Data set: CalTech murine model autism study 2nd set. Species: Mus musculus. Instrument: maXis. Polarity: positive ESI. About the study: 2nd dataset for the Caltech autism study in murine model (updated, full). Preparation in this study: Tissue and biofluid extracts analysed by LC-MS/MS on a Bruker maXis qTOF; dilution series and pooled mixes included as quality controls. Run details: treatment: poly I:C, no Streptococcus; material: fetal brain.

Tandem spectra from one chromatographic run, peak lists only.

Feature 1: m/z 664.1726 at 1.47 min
(136.068;10.2)
(159.061;11.4)
(177.038;24.1)
(184.097;12.9)
(188.072;13.3)
(231.045;18.1)
(240.137;12.1)
(259.112;9.4)
(437.155;28.1)
(439.151;8.5)
(542.301;8.9)
(548.187;11.6)
(551.289;9.4)
(556.740;7.9)
(566.190;51.5)
(590.191;10.0)
(604.936;8.9)
(664.177;100.0)

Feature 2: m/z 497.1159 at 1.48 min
(119.030;16.7)
(129.103;25.0)
(136.063;100.0)
(146.061;33.8)
(148.062;17.1)
(177.031;15.8)
(188.072;23.2)
(205.101;51.8)
(234.134;15.4)
(261.105;16.2)
(263.111;15.8)
(268.135;15.8)
(270.144;15.4)
(428.040;39.0)
(432.673;21.5)
(437.157;29.8)
(440.892;18.9)
(497.111;52.2)

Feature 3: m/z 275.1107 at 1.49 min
(76.040;4.2)
(84.045;5.7)
(86.099;7.1)
(104.052;4.1)
(116.074;4.1)
(130.053;9.8)
(142.032;5.1)
(161.067;5.8)
(169.095;4.8)
(177.039;5.1)
(186.120;4.5)
(191.055;4.4)
(199.053;5.5)
(208.993;6.4)
(255.083;4.7)
(257.152;4.7)
(273.143;5.7)
(275.112;100.0)

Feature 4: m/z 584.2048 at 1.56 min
(129.103;17.6)
(136.073;16.1)
(147.056;20.8)
(149.077;24.3)
(177.034;17.6)
(231.048;10.2)
(254.067;12.2)
(325.102;59.3)
(326.096;13.6)
(454.145;24.3)
(490.148;11.9)
(495.751;14.9)
(529.781;10.4)
(561.163;10.2)
(566.191;30.0)
(581.259;14.1)
(581.301;14.4)
(584.205;100.0)

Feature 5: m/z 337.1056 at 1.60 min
(113.076;10.0)
(139.098;11.0)
(142.066;9.7)
(143.105;13.8)
(145.056;10.0)
(173.060;14.1)
(198.099;10.3)
(249.795;11.7)
(249.955;11.7)
(251.156;14.5)
(254.970;12.1)
(257.093;11.4)
(259.142;11.7)
(303.132;11.0)
(326.680;10.0)
(335.154;16.2)
(335.199;11.0)
(337.104;100.0)

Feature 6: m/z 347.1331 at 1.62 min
(84.046;9.7)
(86.095;11.4)
(95.087;5.4)
(126.088;5.8)
(130.051;6.8)
(136.060;8.9)
(139.032;6.4)
(173.083;9.7)
(200.153;6.2)
(223.036;7.2)
(229.115;6.8)
(243.083;16.9)
(257.077;6.2)
(270.897;6.2)
(281.994;7.0)
(326.220;7.2)
(345.185;8.1)
(347.133;100.0)

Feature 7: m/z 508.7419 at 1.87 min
(84.080;19.3)
(86.094;25.4)
(104.056;18.4)
(114.056;14.4)
(120.081;15.5)
(129.071;12.6)
(129.103;20.1)
(132.100;28.9)
(136.077;25.7)
(145.097;22.7)
(157.110;12.8)
(169.132;15.0)
(240.138;24.1)
(451.922;27.5)
(505.770;16.0)
(506.751;19.5)
(506.784;19.5)
(508.744;100.0)

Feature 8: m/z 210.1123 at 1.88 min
(119.064;6.9)
(128.047;6.6)
(133.015;8.8)
(149.013;10.7)
(181.172;5.0)
(196.026;3.8)
(204.976;5.6)
(208.216;5.3)
(210.111;100.0)

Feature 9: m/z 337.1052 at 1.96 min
(84.081;7.3)
(157.100;5.7)
(186.043;5.0)
(191.095;7.8)
(203.170;5.3)
(207.063;7.6)
(216.060;5.3)
(222.116;5.0)
(226.889;7.1)
(233.056;6.0)
(237.994;5.3)
(244.038;6.6)
(249.013;5.7)
(265.075;9.2)
(307.081;5.3)
(329.692;7.3)
(335.115;6.0)
(337.106;100.0)

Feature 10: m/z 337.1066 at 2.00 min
(90.094;11.4)
(166.094;14.3)
(180.095;12.2)
(185.141;11.8)
(193.108;13.1)
(195.077;13.9)
(204.123;14.3)
(207.131;12.7)
(211.030;11.0)
(239.951;19.6)
(241.986;15.9)
(247.091;13.5)
(273.160;11.0)
(312.061;12.2)
(319.260;12.2)
(330.143;14.3)
(335.180;19.6)
(337.108;100.0)

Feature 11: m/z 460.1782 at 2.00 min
(130.064;8.9)
(132.095;8.2)
(177.034;19.8)
(179.051;22.7)
(228.108;11.4)
(307.143;9.9)
(356.733;8.2)
(360.709;8.7)
(367.069;8.9)
(368.158;8.5)
(370.739;9.9)
(415.275;10.6)
(434.274;11.4)
(446.001;8.7)
(457.299;9.4)
(457.863;8.7)
(458.540;8.5)
(460.178;100.0)

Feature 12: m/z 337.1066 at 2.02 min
(86.005;9.2)
(86.100;11.7)
(121.099;8.9)
(136.062;8.9)
(179.041;11.7)
(189.048;8.9)
(190.054;17.4)
(203.145;14.9)
(235.117;10.8)
(237.117;10.1)
(251.086;8.5)
(259.199;12.7)
(272.076;9.5)
(300.193;9.8)
(306.981;10.4)
(319.098;9.5)
(327.137;10.4)
(337.111;100.0)

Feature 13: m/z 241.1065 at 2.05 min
(126.128;11.1)
(131.083;6.8)
(156.077;8.1)
(171.031;7.7)
(180.144;7.2)
(188.925;9.8)
(195.972;11.5)
(205.195;10.2)
(217.002;8.9)
(220.047;8.9)
(233.163;14.0)
(241.109;100.0)

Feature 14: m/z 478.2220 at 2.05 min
(84.044;13.4)
(97.067;14.1)
(120.082;16.1)
(153.129;26.9)
(169.127;14.1)
(177.032;18.4)
(179.050;16.4)
(306.075;20.0)
(331.134;24.6)
(332.151;14.4)
(349.181;37.7)
(360.067;14.4)
(403.197;19.0)
(414.704;15.1)
(432.888;17.4)
(460.226;14.8)
(476.210;15.4)
(478.217;100.0)

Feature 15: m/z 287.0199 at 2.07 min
(92.050;28.2)
(108.045;20.4)
(156.012;100.0)
(157.015;11.4)
(158.009;13.3)
(285.020;45.8)
(285.133;49.6)
(287.018;38.5)

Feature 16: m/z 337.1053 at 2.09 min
(110.072;15.9)
(117.975;17.2)
(130.041;11.3)
(143.968;11.7)
(151.107;15.9)
(173.012;10.9)
(201.012;10.9)
(222.018;14.6)
(263.004;10.5)
(265.145;16.7)
(279.156;15.5)
(281.003;10.9)
(291.119;10.9)
(293.194;16.3)
(318.142;14.2)
(319.091;20.9)
(334.993;13.0)
(337.108;100.0)

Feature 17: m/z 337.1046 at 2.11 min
(113.046;9.5)
(120.085;9.1)
(129.051;16.8)
(136.995;10.9)
(166.090;14.0)
(191.102;11.9)
(202.094;11.2)
(206.063;15.4)
(235.135;9.1)
(255.100;12.3)
(267.101;9.5)
(270.001;10.2)
(291.159;11.2)
(293.093;13.3)
(301.165;10.5)
(321.945;14.7)
(335.173;11.9)
(337.102;100.0)

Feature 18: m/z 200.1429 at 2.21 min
(112.113;34.7)
(114.971;17.6)
(122.022;20.6)
(136.124;12.9)
(154.123;100.0)
(155.046;11.8)
(156.081;14.1)
(157.089;17.6)
(158.114;21.2)
(160.954;13.5)
(162.972;12.3)
(164.931;15.9)
(170.055;17.6)
(172.984;11.8)
(176.971;11.8)
(177.985;17.1)
(178.116;16.5)
(197.148;16.5)

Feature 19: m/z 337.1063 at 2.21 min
(111.024;40.0)
(131.995;54.0)
(151.022;36.0)
(164.081;66.0)
(174.959;46.0)
(179.159;74.0)
(185.135;40.0)
(188.918;40.0)
(192.964;58.0)
(211.093;56.0)
(234.148;38.0)
(272.160;52.0)
(285.965;38.0)
(296.268;36.0)
(301.006;100.0)
(314.294;68.0)
(318.188;36.0)
(335.151;54.0)

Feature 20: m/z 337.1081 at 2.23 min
(106.050;15.5)
(113.059;13.8)
(139.079;12.5)
(146.058;9.6)
(153.066;11.3)
(164.144;13.4)
(201.030;10.0)
(202.900;13.4)
(203.073;11.7)
(207.990;10.0)
(235.069;12.5)
(257.000;13.4)
(290.730;17.2)
(304.180;11.3)
(315.080;10.9)
(320.179;9.6)
(335.202;9.2)
(337.106;100.0)

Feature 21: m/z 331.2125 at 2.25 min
(93.073;3.3)
(110.104;3.8)
(127.112;16.1)
(142.089;3.8)
(149.056;6.8)
(157.033;3.3)
(160.048;3.7)
(226.176;4.0)
(258.916;3.0)
(269.963;6.2)
(284.088;4.5)
(284.128;4.3)
(286.175;3.7)
(312.128;4.1)
(312.242;3.7)
(315.142;3.5)
(329.214;4.1)
(331.209;100.0)

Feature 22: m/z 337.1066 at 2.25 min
(89.062;6.5)
(103.042;6.8)
(126.057;6.1)
(144.003;9.5)
(152.035;6.5)
(166.093;13.8)
(206.069;5.9)
(219.103;5.0)
(239.046;5.2)
(246.966;8.1)
(249.086;5.4)
(251.221;5.2)
(252.190;5.2)
(290.112;7.2)
(299.147;7.2)
(300.223;6.1)
(331.083;6.8)
(337.108;100.0)

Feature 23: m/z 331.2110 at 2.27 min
(110.991;6.7)
(149.061;23.1)
(171.114;8.9)
(189.092;6.7)
(191.094;7.5)
(217.012;9.4)
(219.138;7.5)
(229.063;8.0)
(233.033;8.3)
(236.130;8.9)
(252.948;7.5)
(255.102;9.1)
(300.785;10.7)
(321.120;9.6)
(328.812;7.0)
(329.125;9.9)
(329.195;36.5)
(331.207;100.0)

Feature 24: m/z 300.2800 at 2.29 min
(79.056;5.5)
(105.001;6.2)
(109.103;6.2)
(117.069;7.9)
(140.144;11.5)
(171.130;6.2)
(175.039;7.4)
(193.121;6.2)
(204.781;9.8)
(209.154;8.6)
(222.117;6.2)
(227.080;10.8)
(263.174;5.8)
(270.809;6.7)
(272.043;5.8)
(282.143;6.7)
(298.181;8.4)
(300.279;100.0)

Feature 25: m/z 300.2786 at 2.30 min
(104.067;3.9)
(123.047;3.6)
(140.143;20.4)
(174.014;5.2)
(191.170;4.1)
(197.146;3.8)
(205.101;4.3)
(209.030;4.1)
(209.156;4.3)
(210.040;4.7)
(227.099;5.2)
(235.128;5.0)
(235.169;3.8)
(275.021;4.3)
(275.192;4.8)
(291.784;7.0)
(295.252;5.6)
(300.277;100.0)

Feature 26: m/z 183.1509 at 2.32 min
(95.018;5.7)
(97.972;5.3)
(113.964;4.6)
(141.960;11.9)
(156.140;92.4)
(157.144;4.5)
(159.971;22.4)
(161.102;5.5)
(167.997;4.3)
(183.153;100.0)

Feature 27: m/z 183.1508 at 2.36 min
(113.966;4.6)
(117.000;5.9)
(117.981;10.0)
(131.975;7.4)
(141.957;12.3)
(149.988;4.3)
(156.141;100.0)
(157.137;8.6)
(159.939;4.5)
(159.969;34.6)
(164.107;6.7)
(166.929;5.4)
(177.971;4.5)
(183.152;63.4)

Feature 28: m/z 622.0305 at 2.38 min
(179.048;3.2)
(181.069;3.3)
(245.941;9.0)
(246.918;4.1)
(268.926;3.3)
(311.949;4.6)
(328.025;3.3)
(336.950;3.4)
(347.030;3.3)
(451.172;3.4)
(455.991;3.9)
(477.983;4.5)
(502.219;4.1)
(540.000;5.2)
(553.456;3.6)
(602.297;3.7)
(618.825;3.3)
(622.031;100.0)

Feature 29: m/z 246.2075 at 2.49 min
(97.065;13.1)
(126.023;11.6)
(134.081;30.7)
(136.976;13.1)
(142.121;16.6)
(149.064;10.1)
(160.121;26.6)
(162.977;10.6)
(163.027;10.1)
(167.023;17.1)
(176.038;20.6)
(185.093;12.6)
(189.053;11.6)
(203.077;11.1)
(220.006;11.1)
(226.012;10.6)
(228.048;13.1)
(246.207;100.0)

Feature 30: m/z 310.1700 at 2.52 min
(138.023;96.1)
(140.020;4.9)
(198.046;73.3)
(199.045;4.2)
(310.169;100.0)
